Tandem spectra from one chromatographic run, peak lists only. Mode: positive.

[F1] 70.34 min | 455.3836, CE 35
267.0344/232
323.2752/230
367.2609/269
381.3329/546
395.3473/244
397.3216/330
411.2664/337
419.4514/267
436.6511/290
437.3755/999

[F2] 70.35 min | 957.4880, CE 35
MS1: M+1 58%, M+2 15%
673.3938/50
705.4980/106
777.4538/85
795.3245/999
921.4244/46

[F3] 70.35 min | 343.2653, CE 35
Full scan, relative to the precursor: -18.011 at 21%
282.2590/56
307.2605/41
325.1082/999

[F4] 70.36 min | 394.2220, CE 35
191.1323/376
223.1528/144
297.7964/93
335.4111/93
340.9014/369
346.1419/103
352.7973/170
358.8701/169
376.1457/999
377.3365/440

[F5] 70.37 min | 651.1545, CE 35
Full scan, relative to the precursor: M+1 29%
271.0461/999
433.1646/52
519.0820/565
564.9903/50

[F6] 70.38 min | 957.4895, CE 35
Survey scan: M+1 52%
673.4273/62
705.4877/132
777.3757/57
794.8029/97
795.4538/999
903.4837/41
921.4925/76

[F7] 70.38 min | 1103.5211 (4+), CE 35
1066.1497/304
1070.3191/942
1071.0033/219
1084.6521/380
1156.0430/233
1205.6959/380
1234.6456/549
1377.1471/999
1377.9597/313
1426.6007/431

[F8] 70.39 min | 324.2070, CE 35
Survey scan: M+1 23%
268.1823/999

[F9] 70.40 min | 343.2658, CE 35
314.3552/156
325.2866/999

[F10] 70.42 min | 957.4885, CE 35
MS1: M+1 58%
673.4216/53
705.4016/111
777.2843/68
795.3358/999
921.4354/66

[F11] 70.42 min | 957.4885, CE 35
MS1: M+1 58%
674.3218/58
706.4760/108
778.3976/74
795.5677/306
796.3433/999
904.5007/56
922.5395/57

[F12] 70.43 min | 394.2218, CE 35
191.0742/574
205.2163/305
299.2945/220
341.1442/372
350.4056/345
358.2749/711
359.0803/999
364.7569/238
376.3888/830
377.2749/803

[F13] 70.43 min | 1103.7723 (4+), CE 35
941.3274/245
1033.0870/418
1065.4756/155
1070.1265/999
1084.4417/155
1234.0441/504
1327.7711/158
1331.7458/149
1376.9257/674
1426.0400/174

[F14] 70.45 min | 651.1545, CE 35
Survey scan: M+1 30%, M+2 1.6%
271.0468/999
433.1254/52
519.0797/614
565.0713/50

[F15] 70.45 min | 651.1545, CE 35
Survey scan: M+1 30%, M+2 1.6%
271.0429/999
272.0652/785
373.1404/48
434.1067/51
476.1558/56
519.1644/319
520.0707/700
521.1847/124
566.1028/60
633.9318/44

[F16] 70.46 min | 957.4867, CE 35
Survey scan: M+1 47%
674.1890/62
706.4567/94
778.5449/55
795.5066/208
796.3704/999
904.5234/42
922.4236/74

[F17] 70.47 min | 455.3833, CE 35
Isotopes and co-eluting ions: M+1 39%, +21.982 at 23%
267.1434/244
281.2464/177
295.0926/215
325.2010/266
357.2873/134
367.1372/246
397.0429/243
409.1360/305
419.3612/160
437.0998/999

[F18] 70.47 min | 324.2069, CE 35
268.1284/999

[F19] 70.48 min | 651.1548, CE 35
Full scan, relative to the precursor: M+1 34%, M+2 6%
271.0439/999
272.1422/866
373.1988/109
434.1004/44
476.1576/42
519.2740/320
520.1512/662
521.2128/148
522.2200/72
566.1388/79

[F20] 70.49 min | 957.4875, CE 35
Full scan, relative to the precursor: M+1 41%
706.4811/101
778.4318/58
795.4588/200
796.2956/999
820.3316/40
904.3683/57
922.4371/58

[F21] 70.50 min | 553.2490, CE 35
405.1969/999
423.2419/96
477.2941/78
535.0782/59

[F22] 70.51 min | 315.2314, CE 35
173.0155/90
203.0308/61
209.1157/67
225.1158/78
241.2034/69
255.1414/215
265.2234/412
269.2223/90
283.2546/999
297.2341/641

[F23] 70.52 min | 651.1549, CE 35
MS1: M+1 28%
271.0566/999
272.1899/700
373.1706/180
374.2961/52
434.0534/66
519.1174/364
520.1188/761
521.2192/269
522.2824/73
565.9794/87

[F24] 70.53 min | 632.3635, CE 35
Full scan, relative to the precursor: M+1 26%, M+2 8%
417.4604/199
435.4023/999
579.3169/878
597.2988/71
614.0889/63
615.3162/61

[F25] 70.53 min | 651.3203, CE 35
271.0749/999
373.1537/44
432.9898/41
519.0552/619
521.2267/70
565.1639/53

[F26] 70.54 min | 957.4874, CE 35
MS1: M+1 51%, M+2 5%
675.4965/40
707.5042/69
779.4518/87
795.5222/85
796.5264/222
797.4514/999
905.5097/41
923.4145/67

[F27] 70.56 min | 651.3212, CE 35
271.0277/999
373.2471/72
433.0262/57
519.1317/599
521.0453/99
565.0684/65

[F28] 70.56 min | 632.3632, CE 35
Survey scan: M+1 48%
293.2300/70
387.3085/60
417.4196/260
435.3190/996
470.1235/73
543.4489/79
579.3274/999
588.2131/48
597.6967/65
600.3451/68

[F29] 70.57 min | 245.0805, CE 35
188.9777/999

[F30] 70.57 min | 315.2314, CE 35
173.1644/71
203.0840/54
225.0109/49
255.1417/141
265.2062/451
269.0473/129
271.1346/51
283.2360/999
287.2163/64
297.2419/655

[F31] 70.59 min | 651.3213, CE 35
271.0107/999
373.2120/65
433.1290/57
519.0972/577
521.1421/99
565.0876/62

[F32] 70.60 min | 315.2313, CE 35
173.0343/43
209.0739/52
223.1873/45
225.1786/64
255.1392/166
265.2594/374
269.2709/51
271.2470/65
283.1425/999
296.8844/853

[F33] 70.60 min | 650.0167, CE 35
373.1235/792
437.2742/327
501.1301/282
520.0778/999
521.2090/516
573.0686/302
617.3323/550
618.4113/599
631.1588/458
632.1859/374

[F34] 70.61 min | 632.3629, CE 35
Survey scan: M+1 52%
356.4288/46
417.3113/126
420.3663/53
435.3278/770
442.1334/49
571.4970/54
579.2848/999
596.6688/106
600.2163/52
614.3273/89

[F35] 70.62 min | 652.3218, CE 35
271.0707/957
272.1043/939
373.2033/51
374.2701/95
434.1130/67
519.3020/276
520.0936/999
522.2559/189
566.0029/101
634.0213/50

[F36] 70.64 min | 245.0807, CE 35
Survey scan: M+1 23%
188.9390/999

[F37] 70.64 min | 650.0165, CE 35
347.2704/312
371.2513/310
373.2281/490
513.5713/243
519.3634/511
520.2296/999
573.2953/425
617.2720/674
631.2490/538
632.4630/459

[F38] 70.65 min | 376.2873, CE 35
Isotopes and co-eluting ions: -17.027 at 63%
121.0366/738
149.0739/629
173.1160/444
302.0840/569
318.2579/396
330.0732/433
335.3718/614
337.3177/438
341.1165/709
359.1934/999

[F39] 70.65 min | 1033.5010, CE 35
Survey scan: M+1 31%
619.2338/46
723.2866/400
853.3358/185
870.6974/53
871.3268/999
885.2106/64
1015.2084/45

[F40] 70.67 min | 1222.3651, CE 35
778.0120/208
877.8473/217
889.8856/327
971.0459/139
978.0168/292
979.2467/120
989.9739/715
991.0396/346
1089.9463/999
1090.9604/209

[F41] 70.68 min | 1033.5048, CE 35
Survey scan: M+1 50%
723.4374/337
795.3661/54
853.5065/221
871.2715/999
885.2452/71

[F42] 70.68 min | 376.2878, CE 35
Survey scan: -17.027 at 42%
153.1594/179
314.3058/447
320.2973/204
327.2045/224
331.2566/165
335.1635/161
341.0014/260
348.2349/331
358.2567/999
359.2109/510

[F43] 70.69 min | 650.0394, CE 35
341.2127/479
347.3736/515
373.2601/925
437.1727/550
487.4798/409
520.2936/573
521.2860/492
617.2419/542
631.3796/999
632.4725/507

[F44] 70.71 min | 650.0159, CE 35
347.2413/626
373.4601/411
415.3551/273
452.8967/534
501.2369/439
519.0853/658
520.3663/999
573.2515/309
616.7592/390
631.1882/509

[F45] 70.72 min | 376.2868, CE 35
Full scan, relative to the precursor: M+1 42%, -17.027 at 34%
239.0055/904
284.1575/336
330.9826/553
333.1842/999
340.4147/337
341.2369/847
347.0641/384
359.4157/772
360.1763/709
363.7401/348

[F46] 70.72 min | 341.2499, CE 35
135.0775/42
247.1372/44
283.1859/59
323.1743/999

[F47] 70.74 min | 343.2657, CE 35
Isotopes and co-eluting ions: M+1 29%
307.2418/40
314.3641/122
325.1990/999

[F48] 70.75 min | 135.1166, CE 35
92.9976/280
106.9466/999
119.0134/106

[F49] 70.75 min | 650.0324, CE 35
271.0691/288
373.2983/405
437.2889/999
453.2138/566
520.3259/419
575.0309/271
591.4461/423
618.3812/270
631.2745/761
632.3223/384

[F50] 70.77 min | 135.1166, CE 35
92.8950/291
106.9355/999
119.0503/103

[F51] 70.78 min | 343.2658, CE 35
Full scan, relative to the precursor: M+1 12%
307.2806/41
314.3044/109
315.3855/49
325.1688/999

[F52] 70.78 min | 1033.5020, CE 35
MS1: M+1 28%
705.3843/41
723.3451/389
853.4318/164
871.3295/999
885.4689/103
1015.3203/56

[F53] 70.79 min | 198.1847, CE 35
69.0002/455
80.9228/492
82.9774/999
92.9424/365
94.9951/532
96.9389/980
100.0460/335
107.0139/731
114.0479/367
121.0625/537

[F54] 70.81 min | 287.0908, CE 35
203.0003/999

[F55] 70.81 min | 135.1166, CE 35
92.9707/294
107.0080/999
119.0203/95

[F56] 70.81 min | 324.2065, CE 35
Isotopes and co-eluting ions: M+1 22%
268.1375/999

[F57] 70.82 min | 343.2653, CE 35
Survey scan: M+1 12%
314.3519/105
315.3458/53
325.1685/999

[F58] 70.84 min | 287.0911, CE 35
203.0139/999

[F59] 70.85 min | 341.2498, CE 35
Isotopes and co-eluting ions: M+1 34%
135.0872/49
247.3002/46
283.2040/47
323.2166/999

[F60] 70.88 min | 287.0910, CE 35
202.9962/999

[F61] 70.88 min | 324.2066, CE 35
268.1667/999

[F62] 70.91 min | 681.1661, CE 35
258.1924/48
286.1751/89
301.0910/999
463.0403/43
505.1224/67
549.1760/477
595.1428/65
662.5023/60

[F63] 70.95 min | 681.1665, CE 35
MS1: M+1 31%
286.0498/94
301.0364/999
463.0605/77
548.5806/103
549.2318/470
594.9503/53

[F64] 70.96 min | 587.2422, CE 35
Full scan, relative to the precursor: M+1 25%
283.1323/83
305.1526/171
345.2139/88
405.1623/999
406.1864/202
514.3401/95
525.2906/109
543.2620/135
559.2460/196
569.2722/362

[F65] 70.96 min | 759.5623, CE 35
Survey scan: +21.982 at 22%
218.9314/378
390.4173/416
411.2657/506
429.0469/563
655.0195/563
668.9395/999
677.9557/715
704.9557/458
715.1791/575
727.3104/424

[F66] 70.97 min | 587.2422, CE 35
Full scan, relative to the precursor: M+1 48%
283.2447/90
305.0784/187
345.2802/85
405.1941/999
406.2645/159
514.2904/94
543.3614/121
559.2875/137
568.7389/75
569.3873/247

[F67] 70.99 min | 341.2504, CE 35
247.3071/57
305.2407/44
323.1874/999

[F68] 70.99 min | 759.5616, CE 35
269.0688/244
281.1518/420
358.1705/243
497.3486/219
607.1287/216
685.3553/275
693.0228/248
715.3968/254
725.2020/409
741.4726/999

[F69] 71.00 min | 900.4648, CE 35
616.3205/101
648.3385/203
700.6339/67
714.2274/99
720.4284/90
737.4126/233
738.3163/999

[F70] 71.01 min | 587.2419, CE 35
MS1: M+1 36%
283.1409/108
305.1340/201
405.2372/999
406.3170/175
514.2886/91
525.3487/97
543.2294/172
559.3251/186
569.2180/341
572.2234/95

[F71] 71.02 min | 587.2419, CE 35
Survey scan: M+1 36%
305.2401/214
405.1804/999
406.1733/747
407.3372/167
514.3001/110
515.2814/142
559.2487/124
560.1856/134
569.1512/244
570.3046/292

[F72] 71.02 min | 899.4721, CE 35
615.3996/76
647.4837/143
719.3526/108
737.3279/999
761.5027/46
845.5042/58

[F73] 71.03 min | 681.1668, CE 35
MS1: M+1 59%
285.9601/48
301.1936/999
549.1437/496
595.0829/67

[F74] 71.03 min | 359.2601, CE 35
106.0471/45
314.3713/90
340.3970/999
341.3268/466

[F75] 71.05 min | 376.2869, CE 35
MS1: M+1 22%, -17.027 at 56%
271.0408/310
295.2951/131
320.1783/115
330.9275/351
335.0204/111
341.2932/257
348.2194/172
356.2215/128
358.1016/999
359.1512/587

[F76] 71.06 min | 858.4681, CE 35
263.1110/340
379.2260/295
683.9981/999
696.1571/310
777.3262/295
799.2563/246
802.0287/340
821.8027/443
840.3415/409
844.0206/354

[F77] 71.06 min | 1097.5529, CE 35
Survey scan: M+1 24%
773.3251/628
881.3776/81
899.5179/54
935.3273/999
1061.4187/68

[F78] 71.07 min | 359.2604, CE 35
312.3805/51
314.3450/46
340.3712/999
341.3742/377

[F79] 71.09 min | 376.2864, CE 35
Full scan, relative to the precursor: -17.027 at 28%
169.1929/184
218.9925/201
305.3808/173
313.3846/408
316.1656/164
331.1670/289
340.2224/453
341.1962/158
358.2088/999
358.9677/781

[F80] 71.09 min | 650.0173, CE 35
271.0405/250
425.2240/228
431.2007/165
437.2083/999
438.2227/150
453.2757/846
603.0933/153
604.3903/145
631.3524/228
633.1400/161

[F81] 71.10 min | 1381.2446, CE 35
565.4123/253
578.5181/217
733.3843/169
864.2072/168
1226.4111/999
1236.2263/205
1283.3528/217
1284.3279/369
1285.3533/395
1300.6992/473

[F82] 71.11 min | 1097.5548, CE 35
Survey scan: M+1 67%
773.4041/564
797.4584/47
815.3246/43
899.5249/75
917.3903/51
934.7072/74
935.3361/999
1061.5720/59

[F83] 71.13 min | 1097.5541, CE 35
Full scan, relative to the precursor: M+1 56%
773.3682/671
899.5448/65
935.3088/999
1061.2742/75

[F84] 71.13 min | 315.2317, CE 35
173.1495/115
209.1027/58
225.2387/93
255.2746/223
265.2163/331
269.1480/88
283.1908/999
286.3187/107
287.2903/71
297.2858/555

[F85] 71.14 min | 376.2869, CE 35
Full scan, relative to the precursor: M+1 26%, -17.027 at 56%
146.9337/206
193.1299/413
215.0135/266
289.2818/289
313.3192/762
330.1806/387
341.0945/714
349.3100/431
359.2030/999
367.2614/312

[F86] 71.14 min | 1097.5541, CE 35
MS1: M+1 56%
773.3995/175
774.3300/495
882.5366/73
900.3788/75
935.3872/234
936.4065/999
1044.5167/55
1062.1871/49

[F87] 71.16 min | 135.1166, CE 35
92.9351/295
106.9542/999
118.9727/113

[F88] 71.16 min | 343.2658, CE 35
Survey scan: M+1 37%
307.3747/42
314.3794/114
324.4039/139
325.2957/999

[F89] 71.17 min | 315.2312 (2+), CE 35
225.2225/69
255.1955/191
265.1194/343
269.1566/100
271.1116/76
283.2698/999
286.3946/151
287.5139/75
296.5049/398
297.2472/595

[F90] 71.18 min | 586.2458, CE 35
305.2411/198
404.2620/293
405.2579/999
513.3489/93
514.3546/172
543.3741/164
559.3675/190
568.4337/139
569.3069/297
571.3342/128

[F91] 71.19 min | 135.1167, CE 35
92.9585/307
106.9936/999
118.9763/110

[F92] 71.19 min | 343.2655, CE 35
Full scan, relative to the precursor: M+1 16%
314.3246/166
315.2928/62
325.2863/999

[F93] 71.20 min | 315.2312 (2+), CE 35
173.1075/118
255.2049/138
265.2482/335
269.1368/98
271.1271/92
283.1602/999
286.2712/113
296.5428/539
297.2515/517
300.1778/92

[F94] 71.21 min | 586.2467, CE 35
305.0242/213
404.2618/275
405.2025/999
406.2722/151
514.2689/169
543.4365/171
559.3281/186
568.5266/158
569.3959/294
571.2907/131

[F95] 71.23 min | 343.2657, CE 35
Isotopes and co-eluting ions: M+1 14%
307.2911/52
314.3605/155
325.2974/999

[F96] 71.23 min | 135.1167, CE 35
92.9198/292
106.9396/999
118.9779/108

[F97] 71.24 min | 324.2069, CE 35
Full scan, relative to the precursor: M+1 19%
268.1176/999

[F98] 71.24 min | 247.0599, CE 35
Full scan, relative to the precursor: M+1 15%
232.0116/999

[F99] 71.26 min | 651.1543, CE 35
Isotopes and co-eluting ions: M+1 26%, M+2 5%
271.0932/999
433.0627/41
519.0917/571
565.1169/65

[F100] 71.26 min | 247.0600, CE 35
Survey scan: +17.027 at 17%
232.0138/999

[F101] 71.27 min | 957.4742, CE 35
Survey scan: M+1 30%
673.4130/83
705.4108/147
777.3948/135
795.3563/999
903.3380/42

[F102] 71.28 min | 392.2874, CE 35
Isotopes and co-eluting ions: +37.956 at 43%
120.8506/94
149.0492/999
150.0196/493
167.0218/233
168.0214/97
190.9778/80
278.8984/119
279.8972/234
329.0889/147
374.3649/311

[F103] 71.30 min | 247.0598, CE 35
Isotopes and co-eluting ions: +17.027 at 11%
231.9980/999

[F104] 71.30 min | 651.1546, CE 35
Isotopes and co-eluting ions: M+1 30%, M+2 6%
271.0284/999
272.0810/911
434.1013/44
519.0684/266
520.1898/938
565.6171/46
566.2469/48

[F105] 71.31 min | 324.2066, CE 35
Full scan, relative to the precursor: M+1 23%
268.1743/999

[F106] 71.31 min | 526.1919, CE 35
235.2479/717
264.0850/365
292.9693/365
349.4124/401
425.3269/662
437.4153/623
448.2289/365
452.1509/476
480.0928/995
508.2699/999

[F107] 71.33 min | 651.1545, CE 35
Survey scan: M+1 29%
271.0891/999
272.0674/758
434.1033/74
519.2600/339
520.2052/910
566.1771/70

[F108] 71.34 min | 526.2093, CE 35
295.3254/304
347.2413/180
375.9985/189
384.1840/408
391.3149/186
396.2745/351
425.1948/223
467.4290/324
508.1858/999
509.1229/482

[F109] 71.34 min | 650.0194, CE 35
309.3397/162
425.3545/639
437.1892/999
438.4263/150
453.3280/953
465.2255/668
575.3801/132
591.4486/161
631.0097/183
632.6927/139

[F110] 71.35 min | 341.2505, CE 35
305.3162/41
323.1865/999

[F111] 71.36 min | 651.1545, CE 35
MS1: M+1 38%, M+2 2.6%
271.0099/999
272.0672/971
434.0308/46
476.0353/59
519.2554/408
520.1385/859
566.1630/110

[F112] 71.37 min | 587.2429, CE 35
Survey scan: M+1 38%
283.2685/99
305.1860/102
405.1744/999
406.3137/159
514.4013/77
525.3329/77
543.3467/116
559.3201/209
569.2971/338
572.2989/79

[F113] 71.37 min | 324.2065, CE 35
268.1085/999

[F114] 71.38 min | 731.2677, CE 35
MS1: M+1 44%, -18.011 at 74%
420.2908/389
437.3150/192
519.1001/246
531.3815/205
541.3118/340
569.5336/999
581.2684/210
669.5004/226
687.7122/287
713.3424/672

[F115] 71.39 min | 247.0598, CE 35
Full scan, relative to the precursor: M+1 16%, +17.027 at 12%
232.1797/358
233.0095/999

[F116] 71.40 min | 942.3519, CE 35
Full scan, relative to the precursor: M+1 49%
340.9651/393
486.2083/704
554.7327/539
628.4355/316
684.8711/596
780.4716/999
810.5026/286
834.1757/726
924.0814/229
925.0067/656

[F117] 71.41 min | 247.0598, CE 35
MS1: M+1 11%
232.0140/420
233.0175/999

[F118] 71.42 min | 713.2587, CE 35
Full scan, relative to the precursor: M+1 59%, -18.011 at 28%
323.1464/803
341.1851/999
449.3189/379
500.9713/454
519.2997/450
589.2288/410
678.7798/392
687.8090/372
692.4953/547
694.9302/833

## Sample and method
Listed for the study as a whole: Petroselinum crispum, blank sample
MS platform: LTQ-FT (Thermo Fisher Scientific)
Sample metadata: cultivar: Paramount; organism: Petroselinum crispum; treatment: greenhouse grown, 15N labeled
Dataset: LC-MS analysis of parsley
